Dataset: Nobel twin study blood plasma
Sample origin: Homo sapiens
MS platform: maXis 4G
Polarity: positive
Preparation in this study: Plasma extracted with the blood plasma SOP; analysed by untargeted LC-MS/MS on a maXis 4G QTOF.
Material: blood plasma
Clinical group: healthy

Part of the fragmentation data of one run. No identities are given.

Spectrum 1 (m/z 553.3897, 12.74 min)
high (50-100%): m/z 553.3939 550.6313
mid (15-50%): m/z 551.4354 529.0052 313.1783 117.9559 81.0713
low (0-15%): m/z 387.3491 299.3525 271.1461 185.0793 133.9761 124.0862 97.1010

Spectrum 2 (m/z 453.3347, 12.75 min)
high (50-100%): m/z 453.3349 187.0359
low (0-15%): m/z 418.7921 229.0489 205.0472 189.0449 188.0407 184.0803 168.0338

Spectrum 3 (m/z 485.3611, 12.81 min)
high (50-100%): m/z 485.3635
mid (15-50%): m/z 483.3832 483.3542 483.2566 467.3482 360.8035 124.0553 123.0893
low (0-15%): m/z 438.3641 262.1064 223.0872 190.9836 159.1181 99.0767

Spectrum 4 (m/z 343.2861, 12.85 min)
high (50-100%): m/z 184.0738
mid (15-50%): m/z 265.2732 264.2697
low (0-15%): m/z 343.2816 323.1233 309.1376 284.2897 265.2131 265.1207 246.2346 185.1282 135.1263 124.9950 123.1093

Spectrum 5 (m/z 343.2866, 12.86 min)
high (50-100%): m/z 264.2680 184.0727
mid (15-50%): m/z 265.2698 86.0958
low (0-15%): m/z 323.2349 313.0635 310.7092 303.7001 264.2282 251.2769 214.1044 200.1252 126.0024 124.9967

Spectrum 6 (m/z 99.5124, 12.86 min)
high (50-100%): m/z 97.0114 88.0042
mid (15-50%): m/z 83.9963
low (0-15%): m/z 97.9971 93.9994 88.1180 87.9361 78.9995

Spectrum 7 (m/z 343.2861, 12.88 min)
high (50-100%): m/z 264.2724 184.0734
low (0-15%): m/z 341.2730 341.2216 265.2728 265.2248 256.2606 149.0946 137.1305 133.1054 125.0021 123.0786 83.0845 81.9040

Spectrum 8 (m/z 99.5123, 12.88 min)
high (50-100%): m/z 97.0096
mid (15-50%): m/z 98.0046 88.0052 78.9988
low (0-15%): m/z 97.0998

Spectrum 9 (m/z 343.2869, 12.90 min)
high (50-100%): m/z 184.0740
mid (15-50%): m/z 264.2682
low (0-15%): m/z 341.1129 281.2453 273.2051 267.1182 265.2717 264.1922 236.2386 224.1807 217.1940 163.0760 125.1389 86.0959

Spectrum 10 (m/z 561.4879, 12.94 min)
high (50-100%): m/z 561.4913
mid (15-50%): m/z 559.4792 558.4975 310.3119 282.2795
low (0-15%): m/z 543.4690 388.1313 317.2850 307.2622 283.2737 214.8931 187.1404 157.0953 97.0990

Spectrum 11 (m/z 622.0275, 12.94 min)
high (50-100%): m/z 622.0306
mid (15-50%): m/z 540.0050 393.9725
low (0-15%): m/z 619.5514 619.4104 558.0298 477.9804 413.9731 365.2435 343.2167 339.1546 277.2192 274.9357 89.0603

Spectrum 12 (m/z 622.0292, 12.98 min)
high (50-100%): m/z 622.0267
low (0-15%): m/z 620.5122 620.4614 619.5618 619.3988 618.5410 540.0272 393.9736 339.1661 331.9582 325.2078 227.9314 192.9646 83.0881

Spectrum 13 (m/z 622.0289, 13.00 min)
high (50-100%): m/z 622.0310
low (0-15%): m/z 619.4874 619.4025 618.3947 541.0078 539.9997 475.9930 415.9661 413.9727 373.9527 341.1750 337.1814 227.9217 184.0761

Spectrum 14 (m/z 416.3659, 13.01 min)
high (50-100%): m/z 416.3648 151.0748
mid (15-50%): m/z 191.1079
low (0-15%): m/z 414.3246 385.7059 184.0725 181.0330 173.0950 163.0786 152.0821 151.9966 150.0683 149.0940 123.0812

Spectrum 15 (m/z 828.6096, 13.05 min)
high (50-100%): m/z 184.0736
mid (15-50%): m/z 810.6006
low (0-15%): m/z 826.4841 825.4691 811.6080 809.5961 808.5814 645.4857 305.9801 185.0757 146.9822 124.9985 86.0943

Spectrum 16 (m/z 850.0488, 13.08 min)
high (50-100%): m/z 808.0030 184.0735
mid (15-50%): m/z 834.6074
low (0-15%): m/z 850.0498 836.6235 835.6034 809.0056 675.9748 667.5326 563.9753 355.0724 305.9782 185.0783 125.0002

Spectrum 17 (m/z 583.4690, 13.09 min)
high (50-100%): m/z 583.4681 581.4528 581.3696
low (0-15%): m/z 581.5076 563.5085 528.4916 485.4716 393.2581 299.1452 239.1220 233.0852 151.1528 123.1182 83.0874

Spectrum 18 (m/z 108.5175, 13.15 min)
high (50-100%): m/z 98.0011 97.0101

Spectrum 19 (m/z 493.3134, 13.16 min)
high (50-100%): m/z 493.3170
low (0-15%): m/z 453.3280 421.2131 419.1966 378.3064 368.6907 347.0876 202.1142 187.0345 169.0868 149.1375 121.1000 109.1015 95.0866

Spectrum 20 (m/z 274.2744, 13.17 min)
high (50-100%): m/z 274.2765
low (0-15%): m/z 256.2562 253.9964 188.2125 169.9185 157.0000 106.0838

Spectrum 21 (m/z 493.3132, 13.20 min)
high (50-100%): m/z 493.3145
mid (15-50%): m/z 490.8072
low (0-15%): m/z 393.3682 363.0798 343.2003 284.3078 266.2863 262.7953 199.0960 187.0339 172.8632 158.9718 155.0679 151.1411

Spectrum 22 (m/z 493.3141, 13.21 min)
high (50-100%): m/z 493.3174
low (0-15%): m/z 491.4407 491.1382 490.4092 476.4590 471.7924 453.3383 381.1946 337.8076 290.0941 266.2894 256.0890 151.1506 110.1022

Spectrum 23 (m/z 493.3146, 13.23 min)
high (50-100%): m/z 493.3130
low (0-15%): m/z 491.3238 489.8127 349.3336 344.2959 325.2548 314.8058 259.1147 187.0407 184.0668 171.0569 153.1288 101.0709 97.1022

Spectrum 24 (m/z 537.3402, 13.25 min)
high (50-100%): m/z 537.3396
mid (15-50%): m/z 282.2793
low (0-15%): m/z 517.4716 499.4521 489.8106 470.7792 429.7108 304.0396 287.2496 243.9439 227.1955 220.1879 193.9804 117.9572

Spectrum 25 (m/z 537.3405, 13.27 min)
high (50-100%): m/z 537.3460
mid (15-50%): m/z 282.2782
low (0-15%): m/z 516.4901 499.4453 477.5480 355.0746 336.8040 321.2845 318.7934 283.2564 226.0450 199.0281 184.0728 101.0716

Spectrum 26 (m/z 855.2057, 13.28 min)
high (50-100%): m/z 855.2062 184.0728
mid (15-50%): m/z 373.0979 372.0991 356.0697 355.0687
low (0-15%): m/z 447.1205 446.1196 357.0727 299.0620 283.0464 281.0527 225.0436 223.0671

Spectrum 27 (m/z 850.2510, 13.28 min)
high (50-100%): m/z 808.0003 371.0979 356.0744 355.0711 299.0611 285.0105 184.0728
mid (15-50%): m/z 445.1178 372.1055 359.0272 357.0719 297.0826 281.0518 267.0010

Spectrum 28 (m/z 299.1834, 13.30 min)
high (50-100%): m/z 299.1853
low (0-15%): m/z 297.2409 279.9031 254.1274 245.1716 240.1244 223.0697 221.1123 187.0975 184.8891 158.9636 137.1301 124.0851 96.0880

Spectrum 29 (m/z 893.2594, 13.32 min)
high (50-100%): m/z 726.5710 725.5494 371.0984 355.0763 305.9797 285.0095 184.0733
mid (15-50%): m/z 891.4976 666.4838 429.0864 281.0495 225.0440 147.0711 86.0955

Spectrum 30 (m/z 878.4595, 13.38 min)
high (50-100%): m/z 305.9800 184.0759
mid (15-50%): m/z 878.4513 876.7018 876.6622 848.3968 817.7205 709.3040 452.3628 248.1707 246.9126 217.1064 87.0472 86.0944

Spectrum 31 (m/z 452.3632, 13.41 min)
high (50-100%): m/z 452.3639
mid (15-50%): m/z 450.2882 449.2897
low (0-15%): m/z 445.7320 383.8731 284.8056 283.9936 263.1304 208.2162 187.0299 139.1535 139.0791 124.0826 107.0483

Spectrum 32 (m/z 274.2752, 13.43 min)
high (50-100%): m/z 274.2759
low (0-15%): m/z 257.2706 256.2642 237.1840 233.1154 230.1279 209.9004 203.8446 190.0799 180.1130 163.0636 157.0995 148.9284 121.0986

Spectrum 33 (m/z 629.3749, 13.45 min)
high (50-100%): m/z 629.3752
low (0-15%): m/z 627.4497 627.4008 626.3767 625.3887 620.6497 447.3422 342.7663 190.9003 184.0768 167.0670 153.1721 123.0405 85.1038

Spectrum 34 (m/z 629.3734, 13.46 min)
high (50-100%): m/z 629.3702
mid (15-50%): m/z 626.3958
low (0-15%): m/z 627.3964 626.3499 615.5844 595.4724 479.2090 401.1855 385.1820 314.9484 264.2725 197.0755 190.9076 183.0691

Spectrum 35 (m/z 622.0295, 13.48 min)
high (50-100%): m/z 622.0289
low (0-15%): m/z 620.4297 619.4144 618.4520 604.5905 558.0104 540.0065 477.9499 289.9456 274.9293 264.2699 250.9101 243.9419 190.9015

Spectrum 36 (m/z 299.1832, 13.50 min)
high (50-100%): m/z 299.1839
low (0-15%): m/z 261.8925 256.1453 252.1705 233.1951 215.0939 215.0128 184.8882 131.0863 127.9619 119.9567

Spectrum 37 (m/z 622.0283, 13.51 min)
high (50-100%): m/z 622.0284
low (0-15%): m/z 619.4102 604.6066 583.4572 558.0219 539.9961 529.4163 339.1860 284.2862 264.2699 229.9282 228.9097 190.9045 165.9399

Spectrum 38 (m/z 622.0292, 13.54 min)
high (50-100%): m/z 622.0328
mid (15-50%): m/z 619.4297 264.2667
low (0-15%): m/z 620.4483 619.3659 605.6075 604.6000 558.0100 540.0009 456.0014 282.2779 252.2710 236.2366 80.9475

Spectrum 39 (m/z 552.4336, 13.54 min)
high (50-100%): m/z 552.4344 461.3816
mid (15-50%): m/z 527.9854 460.3697 281.2472 211.1477 209.1315 182.1078 169.1026 161.1298 157.0992 145.1028 133.1001 119.0880

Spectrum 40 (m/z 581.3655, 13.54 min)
high (50-100%): m/z 581.3663
low (0-15%): m/z 579.3449 578.4458 528.2526 413.2377 413.1469 334.8248 331.1734 327.3495 306.1293 250.0612 247.1742 195.1009 99.0408

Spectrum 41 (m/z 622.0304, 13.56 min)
high (50-100%): m/z 622.0275
mid (15-50%): m/z 477.9912 264.2705
low (0-15%): m/z 620.4435 619.4959 604.5964 583.4544 540.0135 476.0015 393.9714 227.9276 203.0226 187.0014 181.1573

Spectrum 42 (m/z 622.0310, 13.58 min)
high (50-100%): m/z 622.0298
mid (15-50%): m/z 604.6002
low (0-15%): m/z 620.4120 619.4805 619.4158 618.4567 606.6207 605.5923 583.4686 540.0125 277.2107 264.2637 248.9166 227.9329

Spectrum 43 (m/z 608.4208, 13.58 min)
high (50-100%): m/z 608.4212
low (0-15%): m/z 606.4912 605.4489 605.2475 563.0007 512.8446 437.2483 215.9988 198.1309 170.9861 141.1630 135.0761 97.0668 81.0723

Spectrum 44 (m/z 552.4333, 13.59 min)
high (50-100%): m/z 552.4332
mid (15-50%): m/z 550.6342 527.9954 461.3778 460.3739 383.0775 195.1028 173.1267 171.1176 161.1338 142.0816 141.0650 133.1034 119.0858

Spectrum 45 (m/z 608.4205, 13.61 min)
high (50-100%): m/z 608.4232
low (0-15%): m/z 606.4647 605.5873 605.4515 588.6031 571.3970 563.4025 561.5765 527.9756 341.3102 283.2527 256.8228 253.0235 182.8815

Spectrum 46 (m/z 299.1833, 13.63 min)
high (50-100%): m/z 299.1823
low (0-15%): m/z 297.1414 253.1762 248.2503 240.0307 228.0896 224.0620 216.1147 199.0914 196.8103 185.1105 169.1231 140.0787 135.0693

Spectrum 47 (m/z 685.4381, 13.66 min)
high (50-100%): m/z 685.4401
mid (15-50%): m/z 190.9037 184.0780
low (0-15%): m/z 579.2996 521.3594 441.3618 351.1546 267.0439 189.1632 185.0730 181.1227 168.0352 132.9878 86.0965

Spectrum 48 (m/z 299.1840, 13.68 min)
high (50-100%): m/z 299.1819
low (0-15%): m/z 297.2433 253.1710 219.2055 214.1125 203.8886 162.8906 132.9810 127.1124 113.1350 101.0593 98.0686 82.9466

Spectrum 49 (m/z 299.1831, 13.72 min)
high (50-100%): m/z 299.1841
low (0-15%): m/z 253.1749 219.9916 213.0887 210.1055 195.1335 175.0973 158.9941 123.0947 121.9528

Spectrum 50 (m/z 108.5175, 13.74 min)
high (50-100%): m/z 108.0789

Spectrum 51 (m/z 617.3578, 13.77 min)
high (50-100%): m/z 219.1756
mid (15-50%): m/z 617.3526 331.9594 259.1700
low (0-15%): m/z 583.4690 355.1233 336.1300 332.0868 212.9093 188.1578 184.0755 164.1108 161.1409 81.0680

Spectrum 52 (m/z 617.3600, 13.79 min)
high (50-100%): m/z 617.3568 262.2549 259.1657 225.9280 220.1817 219.1773
mid (15-50%): m/z 590.3306 523.2222 311.9780 292.1309 236.9995 221.1809 203.1055 172.0033

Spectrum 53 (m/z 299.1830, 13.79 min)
high (50-100%): m/z 299.1843
low (0-15%): m/z 296.0815 284.1068 253.1804 251.9171 243.8997 226.8860 177.0891 162.9095 130.9528 119.9559 101.0706 87.0547

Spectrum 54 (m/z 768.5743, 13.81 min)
high (50-100%): m/z 184.0737
mid (15-50%): m/z 768.5677
low (0-15%): m/z 766.5681 765.5451 185.0764 125.0017

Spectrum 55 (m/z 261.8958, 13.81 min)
high (50-100%): m/z 238.8799 220.8672 202.8661 125.0933 115.9655
mid (15-50%): m/z 249.1079 235.8951 233.8978 230.8884 206.1445 195.1396 164.0636 111.0021 95.0878

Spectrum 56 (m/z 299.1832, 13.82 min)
high (50-100%): m/z 299.1829
mid (15-50%): m/z 226.1515
low (0-15%): m/z 297.1298 261.1148 255.1546 253.1781 252.1519 239.1481 186.9052 184.8857 183.1792 177.8598 123.1154 121.0996

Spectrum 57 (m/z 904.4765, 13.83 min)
high (50-100%): m/z 305.9808
mid (15-50%): m/z 904.4760
low (0-15%): m/z 902.4663 901.9175 619.4669 516.8763 481.0718 388.2414 307.9793 306.9869 290.9753 146.9843 104.1070 86.0943

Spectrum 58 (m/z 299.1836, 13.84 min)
high (50-100%): m/z 299.1827
low (0-15%): m/z 279.8242 279.2274 266.0187 258.1982 233.9469 174.0748 164.1538 162.8879 160.0666 158.9644 132.9948 123.0821 90.9790

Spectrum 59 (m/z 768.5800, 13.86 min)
high (50-100%): m/z 184.0739
low (0-15%): m/z 768.5879 766.5704 765.5550 164.0105

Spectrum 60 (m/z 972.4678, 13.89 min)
high (50-100%): m/z 805.5536 804.5464 621.4899 146.9829
mid (15-50%): m/z 806.5549 745.4811 622.4884 599.5089
low (0-15%): m/z 810.5890 746.4821 502.3340 300.0620 263.2286 86.0991

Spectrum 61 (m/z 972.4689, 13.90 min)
high (50-100%): m/z 805.5523 804.5569 621.4904 146.9824
mid (15-50%): m/z 806.5827 745.4888 624.5575 622.4833 86.0944
low (0-15%): m/z 746.4920 600.5243 599.5112 225.0411 184.0791

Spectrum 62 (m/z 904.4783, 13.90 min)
high (50-100%): m/z 904.4744 305.9832
mid (15-50%): m/z 184.0742
low (0-15%): m/z 798.5150 635.4705 502.3283 474.1316 307.9797 306.9782 286.9932 146.9823 142.8978 105.1136 104.1100

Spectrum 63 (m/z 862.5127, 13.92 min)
high (50-100%): m/z 862.5114 804.5522 621.4893 146.9815
mid (15-50%): m/z 858.5781 751.5618 745.4763 726.5466 725.5563 623.4877 622.4875 599.4957 502.3294 184.0734

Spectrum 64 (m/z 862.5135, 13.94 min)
high (50-100%): m/z 862.5145 146.9817
mid (15-50%): m/z 846.4355 808.5895 804.5518 746.4755 745.4729 726.5716 725.5753 621.4875 599.4944 184.0780
low (0-15%): m/z 602.5115 168.0774

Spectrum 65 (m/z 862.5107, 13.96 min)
high (50-100%): m/z 862.5090
mid (15-50%): m/z 804.5472 745.4812 622.5026 621.4816 599.5084 184.0743 146.9819 86.0974
low (0-15%): m/z 806.6320 746.4807 725.5523 561.4990 196.8616

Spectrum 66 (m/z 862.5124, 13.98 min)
high (50-100%): m/z 862.5107 621.4939 146.9820
mid (15-50%): m/z 860.5108 805.5511 804.5421 745.4772 725.5582 86.0944
low (0-15%): m/z 860.6606 859.7232 747.4821 746.4863 542.4981

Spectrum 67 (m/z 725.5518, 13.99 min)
high (50-100%): m/z 184.0735
mid (15-50%): m/z 725.5601 361.2769
low (0-15%): m/z 685.4330 666.4770 583.5027 542.4851 362.2722 279.2661 241.1199 185.0753 146.9807 124.9993 91.0535

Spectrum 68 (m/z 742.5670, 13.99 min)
high (50-100%): m/z 184.0742
mid (15-50%): m/z 601.5214
low (0-15%): m/z 740.6492 739.5197 602.5117 445.2710 268.8264 185.0778 166.0626 165.0904 125.0003 123.0404 120.9624 87.9779

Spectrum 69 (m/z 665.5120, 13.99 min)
high (50-100%): m/z 665.5103 469.3612
mid (15-50%): m/z 663.5380 662.4965 551.3323 544.5532 495.2615 470.3687 468.3439 451.3591 439.2025 433.0661 327.0733 297.2397

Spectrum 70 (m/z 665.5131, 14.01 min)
high (50-100%): m/z 665.5142 469.3658
mid (15-50%): m/z 470.3651
low (0-15%): m/z 660.4729 632.4525 503.8075 481.3769 447.3107 339.1715 239.0993 203.0690 191.1090 135.0794 115.0864

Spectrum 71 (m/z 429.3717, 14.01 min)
high (50-100%): m/z 429.3704
mid (15-50%): m/z 260.8140 219.1384 184.0721 177.1112 165.0902 80.9492
low (0-15%): m/z 427.2934 427.2236 427.1556 413.1956 274.9479 166.0974 81.0713

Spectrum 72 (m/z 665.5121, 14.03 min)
high (50-100%): m/z 665.5085 469.3652
low (0-15%): m/z 663.4863 663.4355 662.5776 629.4499 470.3676 460.9164 367.3438 309.1697 307.1128 275.0395 203.0656 163.1497

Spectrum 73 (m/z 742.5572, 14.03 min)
high (50-100%): m/z 184.0722
mid (15-50%): m/z 742.5654 602.5291 601.5165
low (0-15%): m/z 740.5759 739.5391 739.4399 344.1306 241.1116 185.0771 145.9980 126.0082 124.9988 82.9444

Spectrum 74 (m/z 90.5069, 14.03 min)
high (50-100%): m/z 88.0033
mid (15-50%): m/z 84.9448 78.9941

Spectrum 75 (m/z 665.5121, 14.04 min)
high (50-100%): m/z 665.5063 469.3659
mid (15-50%): m/z 663.3746 439.2001 419.3534 296.2546 252.0468 203.0676 184.0735 173.0538 165.1101 125.0942 95.0844 80.9476

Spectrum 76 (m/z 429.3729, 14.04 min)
high (50-100%): m/z 429.3697
mid (15-50%): m/z 427.2250 427.1602 411.3720 326.2449 319.3223 255.0594 208.9160 206.8978 183.0546 179.1071 158.9678 99.1172 80.9447

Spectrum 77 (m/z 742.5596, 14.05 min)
high (50-100%): m/z 184.0735
mid (15-50%): m/z 601.5254
low (0-15%): m/z 740.8388 740.5164 739.6460 700.4639 602.5302 568.5142 423.1918 306.2765 235.0577 185.0750 164.0076 146.9832

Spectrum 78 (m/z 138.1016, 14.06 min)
high (50-100%): m/z 138.1037
low (0-15%): m/z 129.9959 116.9732 97.0746 81.0573 80.9528

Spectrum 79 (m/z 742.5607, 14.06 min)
high (50-100%): m/z 184.0745
mid (15-50%): m/z 601.5189
low (0-15%): m/z 740.5222 629.4700 603.5398 602.5191 467.2673 313.2680 279.3069 186.0841 151.1490 124.9995 109.1012 86.0944

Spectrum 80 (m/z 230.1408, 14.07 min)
high (50-100%): m/z 230.1414
mid (15-50%): m/z 190.9007 189.1115 80.9466
low (0-15%): m/z 211.1363 189.0802 172.0932 169.0335 153.0502 149.0729 141.0591 134.0817 119.9763

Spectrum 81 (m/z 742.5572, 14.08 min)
high (50-100%): m/z 184.0736
mid (15-50%): m/z 601.5204
low (0-15%): m/z 740.5993 738.4435 689.5704 683.2675 603.5274 503.1034 500.1772 263.2418 124.1175 123.0399 97.1001 79.0661

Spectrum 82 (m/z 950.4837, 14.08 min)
high (50-100%): m/z 184.0727
mid (15-50%): m/z 804.5493 782.5732 778.5416
low (0-15%): m/z 783.5676 780.5308 779.5571 720.4658 719.4526 595.4773 573.4853 300.0816 146.9832 124.9978

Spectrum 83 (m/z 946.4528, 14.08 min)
high (50-100%): m/z 804.5408 778.5404 184.0750
mid (15-50%): m/z 816.5905 806.5568 805.5703 783.5731 782.5703 780.5282 719.4621 651.5211 595.4658 573.4794 146.9814

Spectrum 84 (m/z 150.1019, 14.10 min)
high (50-100%): m/z 150.1046 116.9707 109.0778
mid (15-50%): m/z 134.0737 133.0765 124.0886 121.9682 120.9492 118.9649 110.0871 110.0685 82.9435 80.9381

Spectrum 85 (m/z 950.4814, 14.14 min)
high (50-100%): m/z 782.5843 184.0730
mid (15-50%): m/z 835.6049 805.5576 804.5511 779.5480 778.5399 146.9837 86.0961
low (0-15%): m/z 905.4772 784.5518 783.5807 595.4670 305.9835

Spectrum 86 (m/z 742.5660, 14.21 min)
high (50-100%): m/z 184.0735
mid (15-50%): m/z 742.5757 602.5204 601.5179
low (0-15%): m/z 740.5734 683.5081 603.5376 583.5288 559.5178 299.0611 241.1120 185.0776 184.0276 145.1048

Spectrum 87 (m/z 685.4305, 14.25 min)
high (50-100%): m/z 685.4401
mid (15-50%): m/z 683.5276 683.3521 647.0092 348.8282 319.2207 211.0950 184.0746 181.0815 153.0694
low (0-15%): m/z 595.3170 376.2463 267.1145 216.9220

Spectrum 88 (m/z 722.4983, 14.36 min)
high (50-100%): m/z 685.4371
mid (15-50%): m/z 686.4409
low (0-15%): m/z 687.4411 664.4551 663.4543 607.3927 551.3302 542.4924 495.2692 439.2011 383.1411 327.0776

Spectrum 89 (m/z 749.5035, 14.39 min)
high (50-100%): m/z 87.0553
mid (15-50%): m/z 686.4384 685.4402 361.2716 184.0730 83.0612
low (0-15%): m/z 746.5112 688.4418 687.4544 664.4568 663.4473 327.0756 146.9805 85.0773

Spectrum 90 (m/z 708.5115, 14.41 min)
high (50-100%): m/z 663.4565 551.3278 495.2624 439.2036
mid (15-50%): m/z 708.5121 664.4581 607.3896 552.3283 496.2690 383.1442 327.0772 184.0743
low (0-15%): m/z 185.0740 124.9978

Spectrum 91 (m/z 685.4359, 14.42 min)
high (50-100%): m/z 685.4363
